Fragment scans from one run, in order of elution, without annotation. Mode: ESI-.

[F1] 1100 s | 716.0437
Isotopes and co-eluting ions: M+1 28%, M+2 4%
<mzs>141.0170 142.0203 59.0132 223.0201 224.0235</mzs>
<intensities>100 28 17 5 2</intensities>

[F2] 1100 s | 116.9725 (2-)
<mzs>59.0133 73.0291 116.9724 99.9260 71.0135 132.6258 94.2704 124.7321 131.8157 99.0089 113.2262 56.6497 89.1155 67.5687 74.8348 64.4528 94.8447</mzs>
<intensities>100 21 9 3 3 3 2 2 2 2 2 2 2 2 2 2 2</intensities>

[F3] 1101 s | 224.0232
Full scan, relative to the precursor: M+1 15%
<mzs>59.0133 60.0166 142.0203 141.0170</mzs>
<intensities>100 50 22 11</intensities>

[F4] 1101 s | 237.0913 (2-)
<mzs>237.0915 79.9570 59.0133 106.9808 73.0290</mzs>
<intensities>100 9 4 1 1</intensities>

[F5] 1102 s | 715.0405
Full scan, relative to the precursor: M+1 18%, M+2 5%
<mzs>141.0170 59.0132 223.0200</mzs>
<intensities>100 14 6</intensities>

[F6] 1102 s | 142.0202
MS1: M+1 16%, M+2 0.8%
<mzs>60.0166 59.0133</mzs>
<intensities>100 97</intensities>

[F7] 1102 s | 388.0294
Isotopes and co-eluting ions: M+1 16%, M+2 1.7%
<mzs>141.0170 59.0133 142.0203 60.0166</mzs>
<intensities>100 82 62 20</intensities>

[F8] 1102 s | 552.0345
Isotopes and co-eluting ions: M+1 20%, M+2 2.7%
<mzs>141.0170 142.0203 59.0133 60.0166</mzs>
<intensities>100 40 29 4</intensities>

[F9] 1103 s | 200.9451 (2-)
<mzs>59.0133 78.9587 118.9421 200.9454 118.9695 119.0170</mzs>
<intensities>100 27 24 9 5 4</intensities>

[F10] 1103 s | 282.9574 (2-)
<mzs>78.9587 200.9544 59.0133 200.9450 118.9695 118.9421 141.0170</mzs>
<intensities>100 76 66 41 12 5 4</intensities>

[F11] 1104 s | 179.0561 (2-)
<mzs>179.0562 87.0086 161.0456 96.9696 99.0087 117.0194 59.0133 85.0293 125.0244 71.0134 78.9587 101.0244 141.0194 73.0291 97.0294 159.0300 113.0245 89.0242 177.0406 83.0136 69.0341 129.0194 57.0339</mzs>
<intensities>100 84 81 54 20 20 18 18 16 15 12 11 11 8 8 7 6 5 5 4 4 3 2</intensities>

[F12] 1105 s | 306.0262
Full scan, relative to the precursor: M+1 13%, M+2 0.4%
<mzs>59.0133 142.0203 141.0170 60.0166</mzs>
<intensities>100 40 38 31</intensities>

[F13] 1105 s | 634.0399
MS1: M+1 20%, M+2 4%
<mzs>141.0170 142.0203 59.0132 60.0166 223.0200</mzs>
<intensities>100 33 24 3 3</intensities>

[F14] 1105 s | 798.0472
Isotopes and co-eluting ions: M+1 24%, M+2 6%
<mzs>141.0170 142.0203 59.0132 223.0200 224.0234</mzs>
<intensities>100 25 15 8 3</intensities>

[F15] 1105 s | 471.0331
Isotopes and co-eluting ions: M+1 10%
<mzs>141.0170 59.0133 143.0211 142.0203 61.0175 60.0166</mzs>
<intensities>100 55 39 20 9 5</intensities>

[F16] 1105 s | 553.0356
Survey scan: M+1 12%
<mzs>141.0170 143.0211 59.0132 142.0203 61.0175 60.0166</mzs>
<intensities>100 30 30 20 4 2</intensities>

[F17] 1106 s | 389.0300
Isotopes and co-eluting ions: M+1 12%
<mzs>141.0170 59.0133 143.0211 142.0203 61.0175 60.0166</mzs>
<intensities>100 87 58 21 20 9</intensities>

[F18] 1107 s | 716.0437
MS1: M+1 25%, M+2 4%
<mzs>141.0170 142.0203 59.0132 223.0200 224.0234</mzs>
<intensities>100 27 16 5 3</intensities>

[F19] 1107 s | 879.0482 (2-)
<mzs>141.0170 223.0200 305.0231 386.9428</mzs>
<intensities>100 11 3 3</intensities>

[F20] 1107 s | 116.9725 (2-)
<mzs>59.0133 116.9725 73.0291 99.9256 91.6345 91.6315 130.8950</mzs>
<intensities>100 12 10 7 6 5 2</intensities>

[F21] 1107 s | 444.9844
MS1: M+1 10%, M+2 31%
<mzs>116.9725 141.0170 59.0132</mzs>
<intensities>100 13 7</intensities>

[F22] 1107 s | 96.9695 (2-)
<mzs>78.9587 96.9695 59.0133</mzs>
<intensities>100 21 2</intensities>

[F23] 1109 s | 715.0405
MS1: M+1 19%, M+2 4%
<mzs>141.0170 59.0132 223.0200</mzs>
<intensities>100 14 6</intensities>

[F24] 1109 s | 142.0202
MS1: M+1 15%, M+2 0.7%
<mzs>59.0133 60.0166</mzs>
<intensities>100 100</intensities>

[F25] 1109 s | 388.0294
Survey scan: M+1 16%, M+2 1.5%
<mzs>141.0170 59.0133 142.0203 60.0166</mzs>
<intensities>100 84 63 19</intensities>

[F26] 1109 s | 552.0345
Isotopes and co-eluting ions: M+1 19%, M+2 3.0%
<mzs>141.0170 142.0203 59.0133 60.0166</mzs>
<intensities>100 38 27 5</intensities>

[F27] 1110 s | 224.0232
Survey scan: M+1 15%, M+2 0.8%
<mzs>59.0133 60.0166 142.0203 141.0170</mzs>
<intensities>100 48 25 12</intensities>

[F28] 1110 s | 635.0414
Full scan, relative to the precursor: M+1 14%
<mzs>141.0170 59.0132 143.0211 142.0203 223.0200 61.0175</mzs>
<intensities>100 25 23 18 3 2</intensities>

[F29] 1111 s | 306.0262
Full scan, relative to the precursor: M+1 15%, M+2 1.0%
<mzs>59.0133 141.0170 142.0203 60.0166</mzs>
<intensities>100 44 39 33</intensities>

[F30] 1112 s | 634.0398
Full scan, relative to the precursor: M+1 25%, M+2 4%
<mzs>141.0170 142.0203 59.0132 60.0166 223.0199</mzs>
<intensities>100 33 22 3 3</intensities>

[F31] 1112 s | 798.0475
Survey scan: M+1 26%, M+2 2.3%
<mzs>141.0170 142.0203 59.0132 223.0201 224.0233</mzs>
<intensities>100 24 15 8 3</intensities>

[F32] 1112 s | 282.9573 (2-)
<mzs>78.9587 200.9547 59.0133 118.9695 141.0170</mzs>
<intensities>100 70 46 13 4</intensities>

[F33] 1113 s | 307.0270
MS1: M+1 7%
<mzs>59.0133 141.0170 143.0211 61.0176 60.0166 142.0202 225.0995 225.0493</mzs>
<intensities>100 37 32 31 11 7 7 4</intensities>

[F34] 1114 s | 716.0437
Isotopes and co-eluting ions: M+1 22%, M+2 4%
<mzs>141.0169 142.0202 59.0132 223.0199 224.0233 60.0165</mzs>
<intensities>100 28 17 5 3 2</intensities>

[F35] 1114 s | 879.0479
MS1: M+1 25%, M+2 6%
<mzs>141.0170 223.0200 305.0230 386.9428</mzs>
<intensities>100 12 4 3</intensities>

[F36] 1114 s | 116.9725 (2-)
<mzs>59.0133 73.0291 116.9726 91.6328 99.9259</mzs>
<intensities>100 13 10 9 2</intensities>

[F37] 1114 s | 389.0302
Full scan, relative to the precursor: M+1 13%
<mzs>141.0170 59.0133 143.0211 142.0203 61.0175 60.0166 225.0493</mzs>
<intensities>100 81 54 21 17 8 4</intensities>

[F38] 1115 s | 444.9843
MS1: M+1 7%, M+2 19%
<mzs>116.9725 78.9587 141.0170 59.0133 158.9254 201.9677 200.9547 96.9696 272.9566</mzs>
<intensities>100 27 14 7 4 4 4 4 3</intensities>

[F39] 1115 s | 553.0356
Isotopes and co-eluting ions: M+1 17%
<mzs>141.0170 143.0211 59.0133 142.0203 61.0175 60.0166</mzs>
<intensities>100 30 30 19 4 2</intensities>

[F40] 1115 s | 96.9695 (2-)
<mzs>78.9587 96.9696 59.0133</mzs>
<intensities>100 22 3</intensities>

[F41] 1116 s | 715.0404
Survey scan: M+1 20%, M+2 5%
<mzs>141.0170 59.0132 223.0200</mzs>
<intensities>100 15 6</intensities>

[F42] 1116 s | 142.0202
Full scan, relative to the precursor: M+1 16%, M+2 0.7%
<mzs>59.0133 60.0166</mzs>
<intensities>100 98</intensities>

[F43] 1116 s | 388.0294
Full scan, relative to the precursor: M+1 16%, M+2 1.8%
<mzs>141.0170 59.0133 142.0203 60.0166</mzs>
<intensities>100 87 64 20</intensities>

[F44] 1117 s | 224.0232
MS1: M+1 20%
<mzs>59.0133 60.0166 142.0202 141.0170</mzs>
<intensities>100 50 22 12</intensities>

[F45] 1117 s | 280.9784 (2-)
<mzs>116.9725 59.0133 141.0171</mzs>
<intensities>100 13 3</intensities>

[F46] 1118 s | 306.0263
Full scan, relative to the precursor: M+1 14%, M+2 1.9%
<mzs>59.0133 142.0203 141.0170 60.0166</mzs>
<intensities>100 40 38 34</intensities>

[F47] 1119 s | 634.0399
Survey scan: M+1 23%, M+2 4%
<mzs>141.0170 142.0203 59.0132 223.0201 60.0166</mzs>
<intensities>100 31 24 3 3</intensities>

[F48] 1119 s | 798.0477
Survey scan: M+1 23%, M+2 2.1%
<mzs>141.0170 142.0203 59.0132 223.0200 224.0234</mzs>
<intensities>100 25 13 8 3</intensities>

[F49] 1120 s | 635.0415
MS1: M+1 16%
<mzs>141.0170 143.0211 59.0132 142.0203 223.0200 60.0166 61.0175</mzs>
<intensities>100 24 23 18 3 2 2</intensities>

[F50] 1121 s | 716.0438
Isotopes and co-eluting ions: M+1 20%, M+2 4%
<mzs>141.0170 142.0202 59.0132 223.0200 224.0234</mzs>
<intensities>100 28 17 5 3</intensities>

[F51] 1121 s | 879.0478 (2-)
<mzs>141.0170 223.0200 305.0230 386.9428</mzs>
<intensities>100 12 3 3</intensities>

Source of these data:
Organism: Mus musculus
MS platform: Thermo Exactive Plus Orbitrap
Preparation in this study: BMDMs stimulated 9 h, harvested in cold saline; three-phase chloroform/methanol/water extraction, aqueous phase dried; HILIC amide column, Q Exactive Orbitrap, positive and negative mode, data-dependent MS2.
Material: bone marrow-derived macrophages
Method: HILIC, negative mode
Treatment: cystine starvation plus LPS
Time: 9 h
Genotype: wild type
Project: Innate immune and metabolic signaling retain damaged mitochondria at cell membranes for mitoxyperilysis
